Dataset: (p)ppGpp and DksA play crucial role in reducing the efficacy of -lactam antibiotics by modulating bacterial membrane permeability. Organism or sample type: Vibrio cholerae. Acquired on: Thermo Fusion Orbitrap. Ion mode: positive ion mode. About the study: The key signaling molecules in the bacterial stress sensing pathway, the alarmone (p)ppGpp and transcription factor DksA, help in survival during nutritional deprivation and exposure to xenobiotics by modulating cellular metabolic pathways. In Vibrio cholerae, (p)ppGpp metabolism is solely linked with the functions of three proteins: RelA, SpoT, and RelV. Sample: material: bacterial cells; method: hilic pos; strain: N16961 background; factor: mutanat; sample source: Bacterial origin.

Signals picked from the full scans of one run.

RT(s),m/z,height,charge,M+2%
528,344.7431,9.9e3,-,-
528,306.7872,8.6e3,-,-
528,380.6726,8.0e3,-,-
528,466.6815,6.2e3,-,-
528,331.0450,5.5e3,-,-
530,98.0714,9.6e3,-,-
530,309.2273,8.0e3,-,-
530,320.3160,5.5e3,-,-
532,274.2459,6.8e3,-,-
533,118.0945,8.4e3,-,-
533,432.7022,7.0e3,-,-
533,213.2074,6.4e3,-,-
533,492.7052,5.5e3,-,-
535,406.7436,7.0e3,-,-
535,218.8660,6.5e3,-,-
535,169.1223,5.9e3,-,-
535,300.8117,5.5e3,-,-
535,98.0602,5.4e3,-,-
537,122.0813,6.7e4,-,-
537,310.7639,1.8e4,-,-
537,374.7438,7.1e3,-,-
537,362.7066,6.0e3,-,-
539,174.8960,3.4e4,-,-
539,175.1329,1.5e4,-,-
539,289.2374,8.5e3,-,-
539,309.2466,7.5e3,-,-
539,468.6789,6.1e3,-,-
539,358.7121,6.0e3,-,-
541,167.1067,5.5e3,-,-
542,212.8518,3.8e4,-,-
542,263.2494,8.7e3,-,-
542,404.6990,6.5e3,-,-
542,322.7611,5.9e3,-,-
544,298.8136,1.7e4,-,-
544,346.7405,9.8e3,-,-
544,306.7400,7.0e3,-,-
546,276.2534,9.3e3,-,-
549,297.2285,6.5e4,1,-
549,283.2129,4.4e4,1,-
553,360.9780,9.4e3,-,-
553,420.6730,7.3e3,-,-
555,418.6757,5.9e3,-,-
556,290.8004,1.9e4,-,-
556,442.6550,7.4e3,-,-
556,176.8941,5.7e3,-,-
556,118.0686,5.6e3,-,-
558,292.7980,1.1e4,-,-
558,290.2690,1.0e4,-,-
558,289.1412,7.0e3,-,-
558,110.0601,5.4e3,-,-
560,165.0509,3.0e4,-,-
560,362.7145,9.0e3,-,-
560,221.1384,8.6e3,-,-
560,104.0788,5.7e3,-,-
560,227.2006,5.4e3,-,-
562,410.7203,8.6e3,-,-
562,360.7093,8.2e3,-,-
562,408.7410,6.1e3,-,-
562,530.6792,5.8e3,-,-
562,167.1067,5.6e3,-,-
564,122.0894,8.5e3,-,-
564,155.1431,7.2e3,-,-
564,199.1917,5.4e3,-,-
565,195.1229,1.0e4,-,-
565,454.6051,5.7e3,-,-
565,223.0965,5.4e3,-,-
567,388.7199,5.8e3,-,-
567,138.9195,5.7e3,-,-
569,200.1281,6.3e3,-,-
569,221.1536,5.7e3,-,-
571,214.8499,9.3e3,-,-
571,148.0605,6.9e3,-,-
571,188.1281,5.7e3,-,-
572,235.1904,6.6e3,-,-
574,378.6809,7.7e3,-,-
576,250.8653,1.4e4,-,-
576,137.1074,5.7e3,-,-
576,239.1490,5.7e3,-,-
578,263.2491,8.8e3,-,-
578,230.8101,5.4e3,-,-
580,372.7462,1.2e4,-,-
580,382.6988,1.2e4,-,-
580,288.7820,7.6e3,-,-
580,215.1642,6.0e3,-,-
580,252.8627,5.5e3,-,-
581,542.6114,6.2e3,-,-
581,394.7464,5.5e3,-,-
583,520.6293,5.7e3,-,-
587,242.2843,8.9e3,-,-
587,546.6533,7.5e3,-,-
587,288.2250,7.1e3,-,-
588,444.6524,5.8e3,-,-
592,328.7691,6.3e3,-,-
592,611.1850,5.9e3,-,-
594,195.1226,8.3e3,-,-
594,534.5589,5.9e3,-,-
599,336.7879,5.5e3,-,-
601,434.7466,9.0e3,-,-
601,494.6057,5.6e3,-,-
601,358.7121,5.3e3,-,-
603,372.3190,6.1e3,-,-
603,177.0071,5.4e3,-,-
604,195.1228,9.9e3,-,-
604,142.0863,5.6e3,-,-
604,610.6328,5.5e3,-,-
604,167.0485,5.4e3,-,-
604,596.7034,5.3e3,-,-
606,270.8287,1.1e4,-,-
606,348.7850,5.4e3,-,-
608,112.0506,9.0e3,-,-
608,544.6558,5.8e3,-,-
610,185.1536,7.2e3,-,-
611,175.1329,1.4e4,-,-
611,286.7845,1.3e4,-,-
611,484.6529,8.7e3,-,-
611,684.2029,6.7e3,-,-
613,263.2494,9.7e3,-,-
615,268.1041,7.1e3,-,-
617,570.6796,6.9e3,-,-
617,390.6600,5.8e3,-,-
619,360.7170,1.1e4,-,-
619,458.6290,1.0e4,-,-
620,460.6264,6.5e3,-,-
622,364.7330,9.6e3,-,-
624,436.6471,6.2e3,-,-
624,398.6440,6.2e3,-,-
624,274.2459,6.1e3,-,-
627,306.7744,1.5e4,-,-
627,386.6939,9.0e3,-,-
629,374.6860,7.7e3,-,-
629,98.0602,5.6e3,-,-
631,289.2738,3.3e4,-,-
631,125.0962,5.8e3,-,-
633,268.8314,1.2e4,-,-
633,366.7307,7.5e3,-,-
633,185.1172,5.4e3,-,-
634,308.7665,2.2e4,-,-
634,473.2648,9.1e3,-,-
634,308.7720,8.8e3,-,-
636,213.8473,6.4e3,-,-
636,392.2877,6.0e3,-,-
638,166.0517,5.3e3,-,-
640,178.8734,5.0e4,-,-
640,99.1170,9.1e3,-,-
640,263.2492,8.9e3,-,-
640,324.7114,5.8e3,-,-
640,143.1067,5.7e3,-,-
640,104.9924,5.4e3,-,-
640,534.5592,5.3e3,-,-
642,195.1228,1.0e4,-,-
642,538.1625,6.6e3,-,-
642,104.0788,5.5e3,-,-
642,310.8204,5.5e3,-,-
642,444.6524,5.5e3,-,-
643,250.8079,2.1e4,-,-
643,334.7903,9.5e3,-,-
643,127.0867,5.9e3,-,-
645,96.9279,1.4e4,-,-
645,450.7204,6.2e3,-,-
647,157.1700,4.7e4,-,-
647,207.1744,5.5e3,-,-
650,544.6558,6.4e3,-,-
650,84.0445,5.5e3,-,-
650,191.1278,5.4e3,-,-
652,277.2653,2.7e4,-,-
652,358.7120,6.4e3,-,-
656,98.0602,5.6e3,-,-
656,450.6161,5.6e3,-,-
659,146.1652,2.0e4,-,-
661,195.1228,1.3e4,-,-
661,142.0863,5.5e3,-,-
663,532.5617,5.5e3,-,-
665,200.1281,7.4e3,-,-
665,355.0115,6.3e3,-,-
665,331.0450,5.4e3,-,-
667,572.6771,6.4e3,-,-
667,153.0911,5.8e3,-,-
667,87.0442,5.5e3,-,-
667,287.7799,5.3e3,-,-
668,276.8316,9.7e3,-,-
668,222.1125,8.5e3,-,-
670,86.0966,5.5e3,-,-
670,500.6269,5.4e3,-,-
672,167.1067,6.9e3,-,-
672,300.8117,5.6e3,-,-
674,232.8418,1.3e4,-,-
674,314.7876,1.1e4,-,-
677,252.8627,5.7e3,-,-
679,234.8914,6.0e3,-,-
679,314.8449,5.3e3,-,-
681,94.9297,7.8e4,-,-
681,123.0554,3.4e4,-,-
681,110.0602,5.8e3,-,-
683,195.1228,1.1e4,-,-
683,392.6576,6.9e3,-,-
684,414.6180,5.8e3,-,-
688,115.0885,6.4e3,-,-
688,474.6031,5.7e3,-,-
690,408.7229,1.0e4,-,-
690,195.1227,1.0e4,-,-
